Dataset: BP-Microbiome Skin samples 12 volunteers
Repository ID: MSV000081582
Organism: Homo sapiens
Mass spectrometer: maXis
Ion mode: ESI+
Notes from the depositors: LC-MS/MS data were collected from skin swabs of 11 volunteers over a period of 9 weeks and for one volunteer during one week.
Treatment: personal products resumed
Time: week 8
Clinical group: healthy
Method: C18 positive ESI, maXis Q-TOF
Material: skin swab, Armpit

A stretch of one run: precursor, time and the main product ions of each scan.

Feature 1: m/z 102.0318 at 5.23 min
DOMINANT: [88.0242]
MAJOR: [79.0167, 90.5284, 79.5194, 81.1569]
MINOR: [79.4078, 79.7305]

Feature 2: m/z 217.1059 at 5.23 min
DOMINANT: [217.1077]
MAJOR: [121.1053, 192.9717, 183.0978, 157.1207, 200.1537]
MINOR: [155.0693, 160.0321]
TRACE: [135.8977]

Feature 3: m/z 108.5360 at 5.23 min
DOMINANT: [98.5107]
MAJOR: [92.5253, 99.5134, 87.0035, 98.0159, 90.9450]
MINOR: [97.7150, 98.6408, 99.6007, 97.6443]

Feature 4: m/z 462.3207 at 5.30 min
DOMINANT: [462.3210]
MINOR: [135.0092, 369.0983, 251.1217, 337.1414, 97.1009, 151.0775, 188.1175, 349.2496, 415.2236, 143.1028, 127.0391, 403.2282, 137.0914, 341.0473, 280.9596, 275.1686, 291.1364, 341.0766, 99.0815, 145.0978, 372.4284, 120.0901, 185.1384, 239.1584, 111.0813, 153.0878, 277.2202, 303.2259, 317.1737, 404.2467, 446.1767, 459.2758, 384.1549, 179.0679, 262.9772]

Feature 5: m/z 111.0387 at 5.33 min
DOMINANT: [88.0221]
MAJOR: [79.0132, 92.8889, 97.0304, 99.0123]
MINOR: [99.9700]

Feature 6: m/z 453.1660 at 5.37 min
DOMINANT: [453.1675]
MAJOR: [140.0727, 281.2229, 230.8665, 150.1383, 274.9279, 167.1046, 155.1385, 231.1536, 414.3167, 417.2514]
MINOR: [217.0935, 322.9492, 328.9247, 239.0889, 147.1138, 435.3135, 419.3086, 432.3117, 308.2729, 157.0833, 187.9866, 316.1231, 443.2338, 415.2600, 317.1772, 313.2034, 239.1645, 376.8224, 394.8850, 420.2821, 295.2003, 90.9753, 265.1803, 269.1606, 309.0937]

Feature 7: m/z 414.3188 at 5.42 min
DOMINANT: [119.0840, 414.3166]
MAJOR: [98.9985, 189.0185, 412.3084, 119.1097]
MINOR: [211.2088, 337.2584, 120.0902, 192.9193, 356.2164, 135.0806, 146.0501, 353.2063, 298.1829, 279.1932, 412.3367, 314.9087, 332.2284, 249.1443, 395.8853, 264.2005, 165.0424, 232.9373, 130.0594, 182.0973, 392.2587, 133.0829, 320.2508]

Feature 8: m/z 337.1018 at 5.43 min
DOMINANT: [314.8628, 276.9557, 319.2819, 278.8944]
MAJOR: [335.3118]
MINOR: [236.8584]

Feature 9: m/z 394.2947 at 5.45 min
DOMINANT: [85.0309, 394.2986, 328.2258, 299.2789, 331.2400, 335.3045, 347.0391, 175.0080, 331.2074, 261.1109, 85.0988, 354.9456]
MAJOR: [335.2208, 359.1941, 314.8839, 369.2360, 250.9361, 337.2036]
MINOR: [304.8934, 96.9208]

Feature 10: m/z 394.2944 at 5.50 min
DOMINANT: [394.2980]
MAJOR: [120.9391, 109.0978, 129.1157, 239.1370, 267.1003, 360.7328, 109.0583]
MINOR: [296.2294, 335.2243, 323.1923, 337.1013, 375.0149, 303.1568, 266.0616, 333.1928, 201.1533, 374.8571, 144.0962, 85.0346, 377.3513, 133.0851, 311.9382, 212.9254, 332.8845]

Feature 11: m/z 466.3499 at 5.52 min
DOMINANT: [466.3503]
MINOR: [99.0807, 291.1636, 402.8372, 191.1422, 357.1737, 195.1734, 411.2797, 189.1688, 243.3019, 261.1269, 95.0860, 203.1119, 293.1718, 107.0786, 464.3553, 207.1692, 158.1290, 451.0737, 337.2109, 401.8484, 358.8250, 337.1014, 406.2999, 387.2119, 165.1292, 447.8875, 257.2226, 256.9485, 161.1304, 316.9084, 363.6876, 369.0297, 407.2902, 327.1498, 343.0769]

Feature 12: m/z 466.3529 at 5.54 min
DOMINANT: [466.3496]
MAJOR: [215.1357, 187.1510, 447.3576, 384.8996, 464.2311, 239.1801, 437.1490, 137.0915, 305.0878, 375.1921]
MINOR: [113.0976, 117.0705, 288.2302, 252.0962, 198.1451, 149.1292, 464.3388, 348.1250, 463.9228, 144.1034, 111.0814, 139.1146, 193.1209, 275.1589, 119.0859, 407.2742, 171.1167, 287.2489, 337.1111, 351.2104, 340.8346, 327.8730, 148.1234, 319.7956, 463.0369]

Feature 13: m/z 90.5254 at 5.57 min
DOMINANT: [88.0227]

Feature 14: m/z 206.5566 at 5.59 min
DOMINANT: [105.0340]
MAJOR: [197.0084, 195.0466, 119.0012, 189.0566, 160.9976]
MINOR: [179.0007, 197.0384, 164.9785, 186.0456, 204.0606, 201.0010, 106.0340, 200.8770, 161.0975]
TRACE: [195.9461]

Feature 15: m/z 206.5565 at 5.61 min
DOMINANT: [105.0322]
MAJOR: [195.0552, 115.0765, 168.9703, 204.0621, 191.1288, 111.1149, 160.9942]
MINOR: [197.0091, 87.9501, 124.0412]

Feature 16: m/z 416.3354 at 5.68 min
DOMINANT: [416.3372]
MAJOR: [145.0561, 248.9498, 123.0844, 414.3292, 359.1283, 95.0860]
MINOR: [163.0260, 150.0604, 133.0668, 243.1594, 291.1637, 144.1011, 227.0526, 149.1341, 139.1122, 237.2196, 357.2527, 288.9191, 383.2050, 231.9796, 331.1242, 414.2523, 102.0619, 101.0622, 337.1015, 343.2648, 399.1273, 411.1387, 354.1671, 361.1786, 371.0987, 375.8817, 399.0837, 185.0412, 241.0591]

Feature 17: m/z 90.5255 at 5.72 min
DOMINANT: [88.0201, 79.0178, 90.5228]

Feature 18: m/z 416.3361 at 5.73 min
DOMINANT: [416.3388]
MAJOR: [397.2314, 281.2399, 408.2378, 264.0003, 145.1099, 398.1789, 173.0125, 115.0787, 236.9228, 318.9219, 359.2470, 399.2228, 303.0601]
MINOR: [142.9389, 321.1659, 210.9114, 362.0936, 277.2569]
TRACE: [199.0669]

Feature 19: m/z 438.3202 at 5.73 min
DOMINANT: [159.0654, 418.0157, 438.3249, 153.0018, 381.9415, 398.1353, 317.2449, 172.0907, 158.9602, 90.9773, 167.0739, 390.3439]
MAJOR: [320.9130, 301.0770, 182.0813, 219.2078, 331.8446, 89.1117, 233.1468, 384.8569, 425.3225]
MINOR: [167.1716, 272.8556, 315.9750, 333.6831]

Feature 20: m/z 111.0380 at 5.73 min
DOMINANT: [97.0211, 99.0135, 100.0317, 111.0374]
MAJOR: [88.0303]

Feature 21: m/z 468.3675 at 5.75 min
DOMINANT: [468.3699]
MAJOR: [453.3386, 233.1467, 271.2358, 215.1999]
MINOR: [131.0793, 159.0253, 195.1373, 258.0906, 201.1900, 89.0591, 231.1961, 466.3752, 141.0132, 235.1727, 392.2863, 407.2061, 177.0309, 307.2723, 319.2484, 448.3253, 257.2184, 337.2512, 438.2262, 175.1422, 127.1109, 121.0988, 461.0927, 326.9378, 199.1762, 331.8734, 168.1625]
TRACE: [377.1816, 300.7803, 322.0641]

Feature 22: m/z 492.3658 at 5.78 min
DOMINANT: [492.3701]
MAJOR: [207.0718, 418.8123, 157.0485, 235.1665, 261.1494, 475.8110, 484.4924, 193.0877, 441.1814, 273.1871, 376.0511, 243.0167, 319.1524, 242.1436, 371.6578, 217.1141, 239.1585, 347.2464, 293.2160, 133.1012, 379.2536, 440.7389, 445.2996, 451.1200, 181.0740, 288.9325, 308.1858]
MINOR: [434.7705, 453.1066, 398.2103, 445.1696, 261.0979, 219.0811, 378.6886]
TRACE: [258.0170]

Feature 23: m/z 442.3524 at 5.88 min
DOMINANT: [442.3537]
MINOR: [85.0289, 204.1983, 152.1201, 384.2872, 145.0474, 149.1315, 440.2672, 211.2461, 288.9222, 423.3275, 154.1077, 154.1842, 194.0694, 329.7976, 86.0328, 215.1034, 338.1714, 440.8054, 125.0928, 194.1581, 297.2086, 111.0834, 140.0680, 141.0862, 225.1155, 291.2109, 424.3344, 379.0250]
TRACE: [376.9342, 162.1108, 440.3590, 295.2310, 386.2577, 189.1631, 399.1865]

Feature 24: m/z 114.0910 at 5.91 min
DOMINANT: [114.0901]
MAJOR: [97.0616]

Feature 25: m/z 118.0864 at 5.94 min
DOMINANT: [118.0861]
MINOR: [118.0316]

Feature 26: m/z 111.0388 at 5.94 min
DOMINANT: [88.0227, 79.0184, 97.0264, 91.0264, 96.0089, 99.0122]
MAJOR: [87.0036]

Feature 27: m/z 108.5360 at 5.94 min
DOMINANT: [98.5100]
MAJOR: [97.5106, 86.9999, 96.0069]

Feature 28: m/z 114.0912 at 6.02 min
DOMINANT: [114.0897]
MAJOR: [82.5362]

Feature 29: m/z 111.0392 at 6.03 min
DOMINANT: [87.0018]
MAJOR: [88.0219, 99.0142, 97.0288, 100.0276, 97.0068, 74.9737, 96.0060]
MINOR: [100.0714, 108.0310, 92.0650]

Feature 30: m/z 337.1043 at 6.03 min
DOMINANT: [337.1063]
MAJOR: [163.0766, 125.0195, 107.9608, 257.2415, 321.0729, 321.0088, 304.2375, 276.9521, 240.1462, 335.2205, 334.7984]
MINOR: [236.9194, 302.1779]
TRACE: [150.8357]

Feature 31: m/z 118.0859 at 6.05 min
DOMINANT: [118.0844]
MINOR: [94.0053]

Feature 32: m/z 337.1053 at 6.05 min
DOMINANT: [337.1052, 303.3018]
MAJOR: [163.1451, 283.1562, 164.1037, 320.0868, 321.2508, 195.1398, 133.0850, 319.2870, 277.2233, 331.2033, 250.9830, 252.8824, 253.2176]
MINOR: [90.9771, 225.0647, 334.7110]

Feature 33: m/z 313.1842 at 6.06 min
DOMINANT: [149.0606, 169.2079, 95.0839, 299.6879, 90.9752, 109.0976, 297.2496]
MAJOR: [95.1033, 298.1825, 109.8839]
MINOR: [250.8948]

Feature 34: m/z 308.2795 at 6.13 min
DOMINANT: [291.2499]
MAJOR: [273.1510, 152.1060, 292.2541, 133.0806, 151.0938, 89.0628, 221.0687, 142.1674, 290.2269, 229.2144, 289.2162, 141.1642, 291.1941]
MINOR: [247.1995, 239.1154, 159.1180, 291.6997, 291.1127]

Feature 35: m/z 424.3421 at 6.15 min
DOMINANT: [424.3432]
MAJOR: [85.0255, 172.0907, 357.1492, 161.0219, 322.9495, 114.0913, 133.0898, 253.1358, 272.2615]
MINOR: [399.8465, 409.2625, 111.1170, 347.2540, 405.1628, 253.2085, 419.3822, 271.8910, 365.1420, 269.1739, 327.2326, 185.1899, 322.3146, 231.8827, 388.1592, 82.9432, 201.0942, 290.9839, 376.8458, 366.1256, 387.2550, 227.1305, 389.2683, 323.3068, 347.0799, 263.2450]

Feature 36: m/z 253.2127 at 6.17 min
DOMINANT: [253.2131]
MAJOR: [97.1025, 115.0765, 110.1051, 218.9016, 155.1435, 197.1585, 109.0646, 111.1107, 107.0868, 222.2111, 179.1026, 199.1621, 109.0998, 127.1490]
MINOR: [125.0306]

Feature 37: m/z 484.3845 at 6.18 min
DOMINANT: [253.2151]
MAJOR: [254.2190, 175.0763, 155.0866]
MINOR: [331.2435, 350.8862, 115.1192, 295.2517, 292.2229, 369.2321, 99.0420, 374.2031, 283.2167, 366.1560, 423.6920, 140.0621, 299.2170, 309.2092, 180.1443, 292.2739, 467.3458, 482.3377, 365.1334, 193.1236, 470.2812, 141.0060, 375.0957, 285.0798, 135.0070, 289.1759, 383.1932, 429.1928, 140.1481, 403.0367, 469.3204, 468.3476]

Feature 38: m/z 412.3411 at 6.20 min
DOMINANT: [412.3387]
MAJOR: [199.1369, 341.2374, 258.9663, 277.2203, 262.1848, 393.3342, 217.1932, 241.1825, 295.2039, 220.9298, 343.2205, 375.2190, 250.2500, 310.1467, 397.2589, 353.2623]
MINOR: [129.1405, 345.0237, 328.1898, 371.2403]
TRACE: [104.9906, 166.9120]

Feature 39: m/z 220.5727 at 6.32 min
DOMINANT: [105.0357, 209.0635]
MAJOR: [218.0735, 161.0951, 210.0634, 180.0216, 219.0576, 106.0352, 197.0413, 153.9894, 114.9721, 197.0107, 162.0705, 184.1526, 173.0961, 178.9962]
MINOR: [209.8618]
TRACE: [133.8569]

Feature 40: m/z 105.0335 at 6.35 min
DOMINANT: [105.0353]
MAJOR: [78.0426, 79.6986]
